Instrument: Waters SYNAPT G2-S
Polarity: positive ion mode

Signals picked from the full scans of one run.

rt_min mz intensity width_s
0.30 199.179 3.7e2 16
0.77 197.052 9.8e2 17
0.77 205.068 7.7e2 37
0.77 241.032 5.4e2 20
0.91 138.066 9.8e2 24
0.91 423.145 9.3e2 12
0.91 112.040 8.6e2 15
0.91 291.012 8.1e2 17
0.91 221.117 4.8e2 28
0.99 223.937 8.5e2 24
0.99 404.996 7.6e2 20
0.99 162.077 5.2e2 25
1.05 303.072 9.3e2 28
1.05 185.103 9.0e2 20
1.05 173.961 6.4e2 37
1.05 178.050 4.8e2 37
1.11 195.111 9.9e2 20
1.11 235.081 3.9e2 15
1.19 274.165 1.0e3 20
1.19 211.108 9.5e2 28
1.19 280.094 7.9e2 24
1.19 375.187 6.1e2 21
1.19 163.087 5.2e2 17
1.19 235.169 4.3e2 32
1.25 144.993 9.8e2 35
1.25 223.206 6.7e2 35
1.25 164.930 6.6e2 17
1.33 196.964 4.9e2 20
1.39 185.092 9.1e2 17
1.39 197.079 6.1e2 20
1.39 209.939 5.4e2 20
1.39 306.106 5.3e2 15
1.39 131.951 4.7e2 32
1.47 115.967 9.2e2 37
1.47 406.098 7.0e2 40
1.52 243.074 1.0e3 15
1.52 209.154 5.1e2 40
1.52 201.021 5.0e2 15
1.52 190.933 4.1e2 20
1.58 438.187 9.9e2 25
1.66 317.085 7.7e2 15
1.66 413.266 7.3e2 37
1.72 292.085 9.6e2 17
1.95 159.029 9.6e2 25
2.15 415.154 9.2e2 29
2.49 453.174 1.0e3 20
2.49 109.101 6.9e2 20
2.49 128.062 5.8e2 64
2.55 221.118 9.6e2 41
2.55 237.111 8.5e2 34
2.63 277.069 7.3e2 29
2.63 201.164 6.8e2 49
2.69 219.102 7.8e2 41
2.69 195.101 7.6e2 57
2.69 263.127 6.8e2 69
2.69 230.144 6.6e2 101
2.77 159.117 7.4e2 49
2.83 441.170 3.6e2 37
2.91 171.149 1.0e3 106
2.91 191.143 7.8e2 49
2.91 178.086 6.1e2 32
2.97 235.096 9.2e2 50
2.97 217.105 7.2e2 109
2.97 413.144 5.3e2 50
3.03 311.182 9.9e2 17
3.03 471.182 9.9e2 25
3.03 307.152 9.5e2 45
3.03 455.219 9.0e2 20
3.03 323.145 7.4e2 24
3.03 301.075 7.3e2 40
3.03 157.101 7.1e2 32
3.03 136.049 6.0e2 32
3.03 151.112 5.8e2 57
3.03 203.106 5.7e2 37
3.03 379.141 5.2e2 40
3.11 177.091 9.2e2 71
3.11 370.131 9.0e2 37
3.11 319.132 8.0e2 25
3.11 201.126 7.3e2 45
3.11 297.166 7.1e2 40
3.11 453.172 6.6e2 49
3.11 465.173 5.8e2 52
3.11 207.067 4.6e2 37
3.17 153.055 8.0e2 45
3.17 231.100 7.7e2 37
3.17 217.083 7.4e2 24
3.17 140.068 7.1e2 40
3.17 187.112 4.9e2 42
3.25 132.081 8.1e2 29
3.25 173.133 7.5e2 45
3.25 421.112 4.3e2 28
3.31 100.957 1.0e3 85
3.31 454.208 7.5e2 33
3.31 301.141 6.4e2 24
3.31 173.983 5.9e2 77
3.31 443.125 5.2e2 24
3.31 307.148 4.8e2 52
3.31 136.931 4.5e2 65
3.31 159.080 3.8e2 20
3.39 445.168 9.9e2 40
3.39 247.094 9.0e2 57
3.39 429.182 9.0e2 28
3.39 205.083 8.5e2 37
3.39 233.153 8.4e2 57
3.39 112.956 7.0e2 102
3.39 209.928 5.6e2 70
3.39 236.169 4.2e2 33
3.44 253.179 9.5e2 37
3.44 267.157 9.3e2 25
3.44 295.189 9.0e2 35
3.44 447.193 7.6e2 28
3.44 349.035 5.3e2 90
3.44 237.221 5.1e2 82
3.44 207.112 2.8e2 45
3.50 313.074 5.9e2 40
3.50 279.120 5.7e2 42
3.58 285.131 7.6e2 28
3.58 290.138 5.6e2 44
3.58 261.129 4.6e2 48
3.58 153.022 3.1e2 48
3.64 130.966 8.0e2 80
3.64 177.968 3.7e2 41
3.64 424.135 3.0e2 25
3.72 211.132 1.0e3 37
3.72 173.078 9.4e2 80
3.72 208.943 6.3e2 65
3.72 123.117 5.4e2 85
3.72 221.153 4.3e2 69
3.72 218.926 4.0e2 25
3.78 273.112 8.8e2 25
3.78 141.983 7.8e2 89
3.78 210.112 5.5e2 35
3.78 131.962 3.7e2 69
3.86 209.938 1.0e3 77
3.86 187.126 6.2e2 48
3.86 167.917 6.0e2 73
3.86 376.269 4.6e2 32
3.86 231.138 4.4e2 28
3.86 147.080 4.2e2 20
3.92 277.103 5.8e2 33
3.92 335.144 4.6e2 25
3.92 101.940 4.1e2 65
3.92 124.956 3.8e2 57
3.98 191.940 1.0e3 89
3.98 201.956 8.0e2 32
3.98 192.949 7.2e2 28
3.98 151.922 6.6e2 73
3.98 209.190 5.5e2 77
3.98 117.960 5.3e2 73
3.98 465.134 4.6e2 37
3.98 251.162 3.3e2 28
4.06 281.070 7.4e2 20
4.06 179.064 6.7e2 28
4.06 141.958 6.6e2 109
4.06 353.114 6.1e2 17
4.06 342.200 3.5e2 23
4.06 248.133 2.3e2 48
4.11 237.109 9.0e2 24
4.11 334.066 7.2e2 17
4.11 181.933 5.8e2 65
4.11 236.939 5.8e2 73
4.11 130.978 4.4e2 65
4.11 301.141 3.2e2 37
4.19 114.971 9.1e2 80
4.19 167.106 8.5e2 25
4.19 158.961 6.9e2 110
4.25 179.106 4.2e2 60
4.33 159.080 7.0e2 20
4.39 177.090 8.3e2 28
4.39 141.953 7.9e2 15
4.39 221.030 7.6e2 12
4.39 195.045 6.9e2 15
4.45 100.936 9.6e2 24
4.45 141.928 6.6e2 15
4.45 115.031 4.8e2 24
4.45 151.044 4.8e2 28
4.45 130.939 4.7e2 15
4.53 133.073 9.2e2 15
4.53 128.036 8.0e2 20
4.53 170.060 7.3e2 15
4.53 109.079 7.2e2 24
4.53 119.060 6.7e2 20
4.53 148.992 6.3e2 28
4.53 121.076 6.2e2 15
4.53 158.996 5.9e2 28
4.53 209.109 5.3e2 15
4.53 173.096 4.9e2 28
4.53 141.039 4.8e2 17
4.53 209.145 4.6e2 24
4.59 211.090 8.1e2 13
4.67 286.145 9.9e2 32
4.67 125.961 9.4e2 20
4.67 140.041 6.0e2 17
4.81 282.168 3.6e2 20
4.86 209.927 6.2e2 52
4.92 370.221 9.8e2 23
4.92 141.983 8.3e2 63
4.92 453.206 5.8e2 43
4.92 301.075 5.5e2 40
4.92 171.150 5.4e2 20
